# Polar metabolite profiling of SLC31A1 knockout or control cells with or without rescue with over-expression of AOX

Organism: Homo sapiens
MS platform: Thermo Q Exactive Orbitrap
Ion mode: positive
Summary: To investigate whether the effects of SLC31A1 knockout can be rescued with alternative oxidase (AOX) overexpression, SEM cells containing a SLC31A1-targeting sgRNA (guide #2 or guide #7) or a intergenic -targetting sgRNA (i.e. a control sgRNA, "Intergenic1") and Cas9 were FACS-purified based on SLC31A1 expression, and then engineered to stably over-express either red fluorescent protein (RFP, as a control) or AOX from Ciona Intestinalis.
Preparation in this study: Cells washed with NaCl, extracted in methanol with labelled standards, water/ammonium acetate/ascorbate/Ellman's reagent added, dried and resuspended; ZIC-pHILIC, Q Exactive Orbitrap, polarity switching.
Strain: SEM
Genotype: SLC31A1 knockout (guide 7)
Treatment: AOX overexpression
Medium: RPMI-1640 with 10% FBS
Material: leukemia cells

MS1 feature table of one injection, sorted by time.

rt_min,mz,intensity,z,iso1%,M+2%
3.62,200.165,4.4e4,-,-,-
3.62,312.118,4.1e4,-,-,-
3.62,310.111,3.2e4,-,-,-
3.62,90.547,3.1e4,-,-,-
3.64,212.055,1.7e5,-,-,-
3.64,150.113,1.3e5,-,-,-
3.64,270.316,8.7e4,-,-,-
3.64,258.061,6.8e4,-,-,-
3.64,388.253,4.2e4,-,-,-
3.64,72.044,4.0e4,-,-,-
3.64,401.081,3.9e4,-,-,-
3.64,151.050,3.8e4,-,-,-
3.64,134.081,3.0e4,-,-,-
3.67,256.969,8.5e4,-,-,-
3.67,157.134,4.2e4,-,-,-
3.67,90.091,4.2e4,-,-,-
3.67,160.133,4.1e4,-,-,-
3.67,344.227,4.1e4,-,-,-
3.67,144.175,3.7e4,-,-,-
3.67,201.124,3.4e4,-,-,-
3.67,216.106,3.3e4,-,-,-
3.67,197.129,3.3e4,-,-,-
3.69,268.104,9.6e4,-,-,-
3.69,245.194,3.4e4,-,-,-
3.71,257.063,2.9e5,-,-,-
3.71,257.088,2.0e5,-,-,-
3.71,243.061,1.5e5,-,-,-
3.71,265.062,9.2e4,-,-,-
3.71,272.088,6.4e4,-,-,-
3.71,241.151,6.2e4,-,-,-
3.71,358.367,5.3e4,-,-,-
3.71,237.196,4.7e4,-,-,-
3.71,403.304,4.0e4,-,-,-
3.71,80.049,3.8e4,-,-,-
3.71,904.585,3.7e4,-,-,-
3.71,122.060,3.3e4,-,-,-
3.71,203.062,2.9e4,-,-,-
3.74,168.089,9.5e4,-,-,-
3.74,270.097,8.8e4,-,-,-
3.74,179.082,7.6e4,-,-,-
3.74,166.105,6.7e4,-,-,-
3.74,295.211,4.9e4,-,-,-
3.74,706.533,4.4e4,-,-,-
3.74,230.102,3.6e4,-,-,-
3.74,97.076,3.2e4,-,-,-
3.76,226.119,1.2e5,-,-,-
3.76,159.113,5.5e4,-,-,-
3.76,150.027,4.4e4,-,-,-
3.76,258.095,3.3e4,-,-,-
3.79,151.087,3.7e5,-,-,-
3.79,215.066,2.4e5,-,-,-
3.79,842.945,1.6e5,-,-,-
3.79,369.109,8.1e4,-,-,-
3.79,90.108,7.8e4,-,-,-
3.79,388.086,4.0e4,-,-,-
3.81,335.006,5.4e4,-,-,-
3.81,199.072,5.1e4,-,-,-
3.81,459.974,4.7e4,-,-,-
3.81,256.129,4.4e4,-,-,-
3.81,870.939,4.1e4,-,-,-
3.81,536.167,3.4e4,-,-,-
3.81,168.079,3.0e4,-,-,-
3.84,258.074,2.7e5,-,-,-
3.84,414.042,6.2e4,-,-,-
3.84,142.086,3.5e4,-,-,-
3.86,215.103,2.7e5,-,-,-
3.86,269.077,1.2e5,-,-,-
3.86,257.055,6.1e4,-,-,-
3.86,285.054,5.8e4,-,-,-
3.86,172.097,3.7e4,-,-,-
3.86,192.138,3.2e4,-,-,-
3.89,445.108,3.1e5,-,-,-
3.89,774.629,5.6e4,-,-,-
3.89,100.076,4.4e4,-,-,-
3.89,310.110,4.2e4,-,-,-
3.89,179.064,3.7e4,-,-,-
3.89,237.087,3.1e4,-,-,-
3.91,158.190,6.6e4,-,-,-
3.91,90.091,4.6e4,-,-,-
3.91,259.092,3.3e4,-,-,-
3.93,356.108,6.2e4,-,-,-
3.93,290.269,4.4e4,-,-,-
3.93,147.055,3.9e4,-,-,-
3.93,449.981,3.9e4,-,-,-
3.93,249.108,3.4e4,-,-,-
3.93,262.092,2.7e4,-,-,-
3.96,257.091,2.6e5,-,-,-
3.96,257.059,1.1e5,-,-,-
3.96,164.055,7.1e4,-,-,-
3.96,844.941,5.6e4,-,-,-
3.96,126.074,4.8e4,-,-,-
3.96,90.218,4.6e4,-,-,-
3.96,299.123,3.9e4,-,-,-
3.96,329.097,3.9e4,-,-,-
3.96,721.502,3.8e4,-,-,-
3.96,445.725,3.5e4,-,-,-
3.96,185.165,2.7e4,-,-,-
3.98,257.066,2.6e5,-,-,-
3.98,256.966,8.3e4,-,-,-
3.98,127.032,6.4e4,-,-,-
3.98,413.781,6.4e4,-,-,-
3.98,347.080,4.9e4,-,-,-
3.98,371.314,4.8e4,-,-,-
3.98,290.095,4.1e4,-,-,-
3.98,136.087,3.9e4,-,-,-
4.01,869.938,1.1e5,-,-,-
4.01,146.045,6.3e4,-,-,-
4.01,210.134,3.7e4,-,-,-
4.01,251.047,3.6e4,-,-,-
4.01,254.114,3.3e4,-,-,-
4.03,90.108,1.6e5,-,-,-
4.03,843.939,1.6e5,-,-,-
4.03,810.002,1.5e5,-,-,-
4.03,90.218,6.0e4,-,-,-
4.03,431.035,4.4e4,-,-,-
4.03,72.044,3.6e4,-,-,-
4.03,176.071,3.6e4,-,-,-
4.03,200.165,3.3e4,-,-,-
4.06,257.189,6.3e4,-,-,-
4.06,227.066,5.4e4,-,-,-
4.06,217.107,3.1e4,-,-,-
4.06,138.074,2.7e4,-,-,-
4.08,256.969,5.4e4,-,-,-
4.08,214.119,4.1e4,-,-,-
4.08,157.050,3.1e4,-,-,-
4.08,281.113,2.9e4,-,-,-
4.11,414.028,1.0e5,-,-,-
4.11,210.043,9.7e4,-,-,-
4.11,365.090,4.9e4,-,-,-
4.11,308.097,3.7e4,-,-,-
4.11,128.143,2.7e4,-,-,-
4.13,286.092,1.4e5,-,-,-
4.13,185.101,6.2e4,-,-,-
4.13,809.583,4.5e4,-,-,-
4.13,300.201,4.3e4,-,-,-
4.13,262.201,3.9e4,-,-,-
4.13,315.051,3.8e4,-,-,-
4.13,216.106,3.3e4,-,-,-
4.16,128.034,7.9e4,-,-,-
4.16,252.098,4.8e4,-,-,-
4.16,403.004,4.5e4,-,-,-
4.16,204.106,4.5e4,-,-,-
4.16,355.064,4.5e4,-,-,-
4.16,184.097,4.5e4,-,-,-
4.16,904.585,4.0e4,-,-,-
4.16,207.124,3.4e4,-,-,-
4.16,747.605,3.0e4,-,-,-
4.16,135.102,3.0e4,-,-,-
4.16,227.212,2.8e4,-,-,-
4.16,250.138,2.3e4,-,-,-
4.18,205.064,6.3e4,-,-,-
4.18,347.107,5.9e4,-,-,-
4.18,274.092,4.9e4,-,-,-
4.18,246.097,4.8e4,-,-,-
4.18,306.081,4.8e4,-,-,-
4.18,256.082,3.9e4,-,-,-
4.20,298.103,9.1e4,-,-,-
4.20,446.111,7.8e4,-,-,-
4.20,784.577,6.2e4,-,-,-
4.20,394.288,5.4e4,-,-,-
4.20,331.113,5.1e4,-,-,-
4.20,272.077,4.4e4,-,-,-
4.20,791.556,4.2e4,-,-,-
4.20,167.034,3.9e4,-,-,-
4.20,90.547,3.6e4,-,-,-
4.20,783.566,3.5e4,-,-,-
4.20,310.110,2.9e4,-,-,-
4.23,184.108,1.8e5,-,-,-
4.23,576.003,9.9e4,1,32,-
4.23,217.082,4.1e4,-,-,-
4.23,403.304,4.0e4,-,-,-
4.23,766.530,4.0e4,-,-,-
4.23,813.613,3.5e4,-,-,-
4.23,200.092,3.4e4,-,-,-
4.23,248.076,2.5e4,-,-,-
4.25,218.139,7.9e4,-,-,-
4.25,185.083,5.9e4,-,-,-
4.25,156.085,4.3e4,-,-,-
4.25,245.065,3.5e4,-,-,-
4.25,718.570,3.3e4,-,-,-
4.28,301.102,1.1e5,-,-,-
4.28,414.231,7.2e4,-,-,-
4.28,90.218,5.4e4,-,-,-
4.28,753.553,5.1e4,-,-,-
4.28,174.095,4.5e4,-,-,-
4.28,434.311,3.8e4,-,-,-
4.28,342.100,3.3e4,-,-,-
4.30,810.595,1.6e5,-,-,-
4.30,332.149,1.1e5,-,-,-
4.30,312.117,4.2e4,-,-,-
4.30,199.071,3.3e4,-,-,-
4.30,377.261,2.9e4,-,-,-
4.30,267.145,2.9e4,-,-,-
4.30,283.092,2.7e4,-,-,-
4.33,136.112,4.3e4,-,-,-
4.33,187.054,4.0e4,-,-,-
4.33,259.092,3.3e4,-,-,-
4.35,414.050,4.1e4,-,-,-
4.35,735.568,3.4e4,-,-,-
4.35,164.067,3.2e4,-,-,-
